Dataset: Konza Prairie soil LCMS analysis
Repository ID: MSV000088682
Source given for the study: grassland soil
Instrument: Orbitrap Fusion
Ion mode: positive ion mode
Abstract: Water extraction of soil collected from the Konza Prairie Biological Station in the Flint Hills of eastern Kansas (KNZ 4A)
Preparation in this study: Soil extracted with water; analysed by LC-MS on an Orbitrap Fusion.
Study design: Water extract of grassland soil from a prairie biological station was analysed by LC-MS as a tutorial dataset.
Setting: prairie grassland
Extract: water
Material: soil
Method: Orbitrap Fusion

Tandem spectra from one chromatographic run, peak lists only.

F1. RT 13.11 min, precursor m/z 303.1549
98.001:999 115.990:968 217.974:583 187.933:572 176.088:537 70.994:525 128.031:443 250.050:399 235.062:372 99.005:365 238.140:288 182.047:243 141.970:212 139.928:206 267.116:180 177.955:177 210.057:173 70.097:129

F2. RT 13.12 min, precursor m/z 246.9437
84.867:999 186.924:564 86.001:317 103.011:232 151.992:197 194.864:189 132.927:150 201.005:141 141.897:133 183.021:130 142.968:119 116.012:101 145.009:93 84.072:92 163.009:77 167.194:76 118.043:76 156.003:63

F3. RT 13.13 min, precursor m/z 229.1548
115.925:999 85.992:656 69.979:275

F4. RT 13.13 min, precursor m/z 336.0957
190.937:999 92.927:812 126.954:496 74.896:445 109.081:285 209.029:214 109.971:105 84.912:59 81.072:49 98.990:48 96.906:46 264.993:41 172.898:34 185.114:33 72.959:32 161.969:29 202.952:28 134.841:28

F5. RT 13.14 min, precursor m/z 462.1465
358.920:999 341.013:480 148.917:160 90.887:142 225.010:129 167.048:101 325.073:90 361.855:49 342.842:41 359.858:24 298.988:23 360.876:23 154.905:20 429.087:18 280.058:13 445.262:13 145.047:13 223.065:12

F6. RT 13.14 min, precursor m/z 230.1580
116.005:999 127.982:899 117.073:639 85.941:572 87.022:486 70.033:340 82.060:228 113.978:191 70.983:187 184.056:78 212.020:68 166.117:50 154.856:49 141.975:48 171.171:43 144.143:42 135.041:41 171.963:36

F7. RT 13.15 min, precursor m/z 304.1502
143.002:999 111.055:591 86.024:493 68.950:419 186.967:323 159.055:284 141.034:153 141.983:135 116.033:120 123.973:116 71.913:99 97.964:91 127.096:73 75.034:65 101.903:63 209.196:50 175.948:47 222.919:44

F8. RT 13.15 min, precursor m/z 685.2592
163.100:999 144.839:773 84.937:272 127.029:169 164.067:146 284.965:123 225.126:119 174.116:110 222.165:92 352.301:91 91.010:89 359.041:79 342.199:76 117.932:70 220.931:67 226.948:63 223.203:48 355.107:41

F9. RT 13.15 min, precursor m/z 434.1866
144.886:999 92.991:688 90.943:662 84.951:637 162.870:626 126.849:537 96.937:375 74.925:198 60.936:116 72.919:63 114.972:48 98.951:41 102.977:34 254.990:27 161.999:26 117.052:26 129.110:20 171.053:15

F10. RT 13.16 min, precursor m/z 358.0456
195.934:999 244.099:384 241.996:374 211.955:270 167.894:200 214.979:193 297.917:168 157.903:165 215.942:149 196.974:142 341.249:125 268.018:116 147.002:112 69.974:103 296.153:99 226.041:95 169.081:89 325.832:85

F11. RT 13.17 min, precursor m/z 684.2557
163.032:999 144.892:693 84.880:184 126.976:176 90.972:83 292.983:58 312.284:52 96.887:42 359.043:42 108.974:41 455.114:32 280.976:30 149.145:29 237.205:28 166.998:28 341.029:27 461.426:25 262.915:23

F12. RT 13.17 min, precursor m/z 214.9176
116.001:999 136.976:509 155.873:492 198.044:458 80.984:417 69.991:373 151.072:350 73.908:347 169.020:327 97.018:279 144.879:250 84.963:246 155.080:238 87.924:221 200.003:205 170.088:178 84.098:176 140.969:163

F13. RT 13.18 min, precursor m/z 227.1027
115.958:999 84.958:152 181.157:127 195.048:118 121.030:102 68.996:93 108.959:90 124.978:90 95.021:85 162.941:75 198.986:72 92.965:71 79.070:69 149.099:62 124.041:60 152.939:53 134.920:52 166.931:42

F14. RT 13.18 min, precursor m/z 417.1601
90.942:999 144.896:691 84.928:568 126.920:410 96.992:272 162.937:237 75.042:112 114.963:103 72.946:82 99.004:69 385.023:50 174.998:49 102.930:44 285.213:43 339.044:39 115.986:36 128.989:36 257.039:26

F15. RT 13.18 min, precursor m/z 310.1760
213.081:999 70.005:473 97.965:163 125.982:131 116.023:119 167.140:64 195.141:30 149.005:26 138.054:26 204.772:26 212.246:25 250.961:22 198.102:22 110.073:19 186.970:18 148.028:16 114.050:15 100.923:14

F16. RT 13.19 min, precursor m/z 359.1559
69.901:999 244.173:713 185.095:563 147.025:460 213.000:407 129.990:302 227.095:238 324.071:231 181.067:230 83.959:199 133.048:195 196.115:181 186.984:178 209.015:158 199.085:153 126.998:147 231.032:141 179.164:115

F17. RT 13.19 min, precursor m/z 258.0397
167.999:999 165.979:776 211.960:371 115.982:228 185.980:161 115.009:135 240.235:123 195.044:115 198.090:113 193.930:108 168.933:95 229.885:94 138.952:90 150.953:79 113.126:73 142.065:72 181.122:70 137.979:61

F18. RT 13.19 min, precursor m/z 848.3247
183.097:999 164.882:587 162.971:565 147.015:439 144.925:260 128.931:230 85.039:205 126.950:182 98.951:110 144.152:73 91.017:57 87.050:50 228.876:43 82.918:34 568.279:32 110.871:31 102.945:25 70.999:24

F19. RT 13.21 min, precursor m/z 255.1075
224.971:999 84.984:704 91.020:683 96.952:612 209.064:489 109.029:453 68.902:397 74.952:313 107.093:267 72.919:246 130.100:217 227.064:211 92.934:202 176.962:181 95.015:161 148.007:143 191.172:143 219.110:126

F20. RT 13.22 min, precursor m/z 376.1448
132.891:999 114.902:311 178.958:309 124.971:80 73.011:78 84.947:65 96.972:48 178.155:41 103.069:20 146.972:20 285.826:19 68.898:18 212.020:17 256.029:17 202.165:13 144.895:13 183.861:12 185.040:11

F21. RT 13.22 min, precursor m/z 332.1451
231.101:999 69.980:677 171.004:185 245.050:169 181.069:74 156.977:65 152.935:54 185.124:48 73.965:46 209.018:46 199.174:34 149.066:29 83.940:26 225.110:25 127.086:22 217.126:19 179.098:18 105.995:17

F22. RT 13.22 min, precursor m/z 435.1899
144.954:999 90.965:904 93.005:781 85.022:662 145.932:550 162.929:533 126.928:487 163.914:408 96.963:337 127.942:271 74.979:224 92.013:219 86.018:198 97.923:179 93.988:164 56.920:112 73.076:81 191.937:80

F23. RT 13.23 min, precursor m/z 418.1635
90.859:999 84.871:779 92.986:657 145.000:580 96.886:489 162.950:382 126.998:378 75.083:303 86.021:265 145.953:258 174.111:254 97.900:193 60.964:166 94.129:143 163.856:130 56.940:123 237.031:90 328.164:85

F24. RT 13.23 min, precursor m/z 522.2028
144.923:999 85.003:699 126.955:570 162.883:416 173.997:224 96.938:206 109.005:176 455.091:149 293.058:139 418.857:86 114.026:62 181.029:56 325.032:48 401.385:41 399.231:32 422.961:30 309.015:28 98.912:25

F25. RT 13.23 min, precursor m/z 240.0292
165.907:999 167.905:777 184.072:125 212.084:103 182.080:98 193.990:82 188.810:75 147.979:62 179.818:40 163.152:39 164.950:36 150.938:36 207.957:34 138.922:29 156.925:27 142.137:22 120.048:18 97.906:17

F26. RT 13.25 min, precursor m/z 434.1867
144.952:999 162.953:623 127.064:582 97.051:413 162.189:62 115.036:51 103.088:39 99.050:34 62.013:33 117.081:31 57.972:30 128.975:22 255.055:21 170.958:20 109.107:14

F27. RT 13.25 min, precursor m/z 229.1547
115.996:999 86.003:664 69.982:289

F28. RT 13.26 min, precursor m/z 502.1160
293.975:999 292.962:752 456.075:324 311.991:73 310.959:48 203.065:32 455.132:31 322.088:24 234.022:23 218.044:23 148.894:21 217.012:19 233.019:18 363.026:17 218.972:16 353.080:14 191.005:13 366.176:10

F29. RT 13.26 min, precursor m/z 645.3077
229.109:999 116.047:507 228.136:241 86.060:117 274.192:38 355.100:28 355.976:28 70.030:22 274.879:10 292.969:10

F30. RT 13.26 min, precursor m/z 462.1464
358.838:999 340.912:438 148.959:204 91.015:133 72.951:128 167.033:81 324.892:79 224.936:68 429.174:49 359.737:35 222.941:31 342.931:30 360.671:30 298.941:25 361.693:25 226.929:21 351.161:17 144.966:16

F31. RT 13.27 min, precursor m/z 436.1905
228.055:999 146.907:294 144.931:214 92.967:209 90.946:193 84.929:188 162.993:144 126.833:131 74.904:95 273.986:94 96.980:93 165.002:80 293.044:78 145.999:68 60.970:53 164.004:52 128.981:50 218.941:44

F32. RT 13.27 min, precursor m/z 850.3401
162.907:999 144.940:990 92.907:695 127.009:334 84.969:324 90.890:259 96.944:208 255.153:191 144.106:126 74.958:113 57.013:78 182.996:66 102.879:63 61.030:61 163.927:60 129.046:50 164.821:44 184.087:43

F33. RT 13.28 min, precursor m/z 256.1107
221.074:999 127.901:768 225.942:528 68.972:427 90.965:385 56.951:374 152.942:361 130.036:317 211.265:311 74.951:309 238.180:297 146.880:295 162.081:283 210.084:276 145.962:256 83.950:255 197.094:255 158.916:246

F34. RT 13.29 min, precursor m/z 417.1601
90.961:999 84.937:949 144.935:947 92.903:645 126.946:493 162.938:466 96.925:442 74.923:256 72.896:153 56.899:139 98.997:81 114.969:54 162.021:44 129.030:38 108.959:31 126.144:27 116.928:25 68.885:21

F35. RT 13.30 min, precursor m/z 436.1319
228.003:999 146.940:212 144.943:173 92.915:166 90.965:163 84.997:158 126.857:106 273.985:98 162.937:97 96.939:89 293.028:84 164.935:75 74.970:61 163.962:51 146.020:41 128.950:28 56.902:27 92.087:27

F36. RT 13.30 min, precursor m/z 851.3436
162.998:999 92.915:668 144.980:639 126.922:348 84.985:217 90.956:197 97.062:196 145.990:192 127.942:116 91.943:104 164.021:92 115.126:91 255.103:90 97.945:81 72.974:66 354.231:53 102.925:46 270.969:46

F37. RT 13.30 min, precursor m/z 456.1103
293.996:999 293.032:701 190.932:136 233.002:79 217.048:62 294.726:59 149.061:59 364.209:50 312.011:45 213.052:34 130.931:34 291.955:32 341.938:29 131.912:29 203.954:28 174.000:28 310.924:26 227.994:26

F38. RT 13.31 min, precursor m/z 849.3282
182.981:999 162.866:937 164.998:694 144.927:530 147.985:426 127.033:300 184.074:264 165.986:254 139.045:212 82.909:178 146.989:172 164.046:163 455.052:111 173.922:109 85.071:104 297.111:100 420.191:99 293.042:81

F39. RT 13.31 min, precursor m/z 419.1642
148.936:999 85.005:784 92.970:774 90.915:580 145.024:545 97.083:458 162.958:309 164.000:267 146.924:254 98.924:248 71.038:245 87.050:232 56.948:208 75.018:204 255.114:196 287.322:184 280.957:182 174.806:173

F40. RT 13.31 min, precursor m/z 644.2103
228.028:999 355.156:176 273.975:144 146.983:68 354.413:36 293.023:32 272.896:27 436.032:23 90.962:21 344.293:16 353.341:13 308.951:12 345.140:11

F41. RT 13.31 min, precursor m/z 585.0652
377.036:999 510.906:462 293.029:373 349.267:327 539.271:293 390.825:229 268.947:227 329.067:186 402.968:181 300.937:157 358.912:147 455.192:146 280.742:105 477.024:104 315.191:101 116.057:93 373.206:89 492.939:81

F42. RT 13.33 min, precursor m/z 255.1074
90.967:999 84.974:999 225.047:682 96.968:412 56.914:364 92.903:297 145.005:226 72.876:225 74.994:204 123.096:181 109.122:170 209.056:168 126.936:165 191.076:161 223.048:153 180.904:123 130.006:120 54.994:118

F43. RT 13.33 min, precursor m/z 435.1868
144.817:999 90.968:862 85.000:753 92.987:750 162.979:660 145.970:596 126.964:499 96.922:393 163.954:360 127.905:340 74.991:280 92.007:229 93.965:216 86.004:192 60.886:190 97.902:161 72.993:85 75.973:43

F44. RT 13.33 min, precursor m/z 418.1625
90.981:999 93.053:539 144.931:481 146.014:362 126.971:329 163.970:321 163.023:315 96.968:276 60.924:242 91.993:208 86.005:194 97.988:177 128.035:140 282.025:114 94.062:103 345.203:97 293.024:81 244.994:45

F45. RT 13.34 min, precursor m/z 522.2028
144.962:999 84.931:688 126.945:474 162.929:159 96.940:134 108.964:61 90.948:49 98.972:33 174.050:29 68.925:22 162.198:19 400.904:16 115.006:16 325.045:15 293.030:15 60.970:13 271.068:12 419.171:11

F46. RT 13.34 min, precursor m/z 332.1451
231.027:999 69.900:587 171.100:173 74.006:107 181.020:76 153.028:65 245.048:53 209.135:44 199.103:39 184.945:33 127.011:28 226.960:27 212.928:26 155.036:26 203.197:23 156.927:19 155.825:18 127.936:18

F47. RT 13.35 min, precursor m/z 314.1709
213.043:999 69.898:760 171.005:636 116.021:227 90.924:166 73.996:129 149.049:124 153.061:122 199.028:112 91.953:112 127.092:106 149.985:59 154.932:51 180.971:50 241.934:25 211.818:19 230.097:15 237.118:14

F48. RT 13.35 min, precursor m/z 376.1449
132.924:999 179.041:248 72.958:85 84.997:81 124.960:62 96.999:48 126.861:41 129.951:38 185.040:32 147.011:32 143.116:29 300.091:26 68.883:25 86.945:25 57.015:20 249.930:19 243.290:18 211.956:16

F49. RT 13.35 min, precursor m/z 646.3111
229.172:999 116.076:886 230.095:736 117.085:288 85.932:160 292.925:96 455.036:91 276.062:63 128.019:53 394.157:52 244.918:31 354.988:30 359.999:29 190.827:29 385.909:26 524.742:24 86.991:21 294.063:20

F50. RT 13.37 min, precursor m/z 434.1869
144.873:999 162.907:684 90.961:679 92.989:612 84.994:577 126.910:504 96.961:327 75.007:207 60.925:136 73.001:59 102.983:43 114.946:40 116.995:27 98.966:26 129.005:19 109.062:17 255.050:16 171.058:15

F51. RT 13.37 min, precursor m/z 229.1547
115.942:999 86.009:619 69.968:291

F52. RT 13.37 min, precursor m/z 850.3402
162.950:999 144.999:851 92.914:531 126.979:512 84.940:408 91.035:261 254.977:123 201.137:96 173.924:68 74.878:67 170.888:63 114.859:51 161.961:49 294.191:49 270.993:34

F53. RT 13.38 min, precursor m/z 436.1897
228.007:999 92.910:379 144.899:370 90.933:342 84.986:316 147.093:289 127.019:225 165.022:211 97.001:181 162.847:176 163.978:119 74.982:117 146.006:102 293.142:90 274.017:83 129.006:81 98.935:64 72.927:52

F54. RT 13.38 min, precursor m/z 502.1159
294.095:999 293.027:705 456.101:256 311.693:90 191.002:40 216.941:38 203.941:37 421.045:27 177.146:24 271.982:22 282.031:22 365.986:21 247.075:21 382.271:21 295.133:19 155.919:19 217.967:19 233.257:19

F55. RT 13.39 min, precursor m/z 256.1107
209.991:999 221.078:866 238.063:596 124.963:554 153.089:365 56.925:348 225.949:339 83.018:327 134.902:324 156.009:309 239.052:303 146.956:298 128.123:279 84.903:268 123.830:264 192.009:258 138.967:248 122.855:238

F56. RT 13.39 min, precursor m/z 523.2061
144.975:999 84.905:617 127.007:350 146.010:340 85.983:201 163.048:195 128.034:193 96.967:166 163.972:72 227.831:58 98.123:55 90.994:52 326.140:47 109.027:39 272.146:33 99.057:29 61.059:26 70.915:23

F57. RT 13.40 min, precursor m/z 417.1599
90.932:999 144.981:861 84.900:853 126.873:706 93.037:619 96.955:490 162.998:479 75.096:280 73.004:144 115.026:77 243.830:75 99.074:70 341.205:68 128.996:61 270.893:48 314.779:42 173.991:39 183.846:37

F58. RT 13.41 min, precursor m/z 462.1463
358.875:999 341.018:463 148.955:180 90.862:142 224.874:101 324.921:98 166.862:94 73.000:83 223.009:62 342.987:35 429.113:25 285.122:20 147.123:19 240.032:18 366.994:18 302.044:17 355.106:17 129.028:16

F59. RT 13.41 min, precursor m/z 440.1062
144.926:999 84.910:681 126.909:466 96.893:181 180.090:177 163.039:176 98.979:68 198.051:60 108.955:56 285.027:40 91.040:40 278.140:33 270.949:25 325.171:24 326.658:23 68.967:16 288.917:16 277.037:15

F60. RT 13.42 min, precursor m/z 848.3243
162.871:999 182.941:543 145.095:377 147.024:348 165.051:192 175.925:179 126.849:106 129.037:93 326.190:88 85.104:84 101.102:80 97.065:77 98.979:71 174.153:49
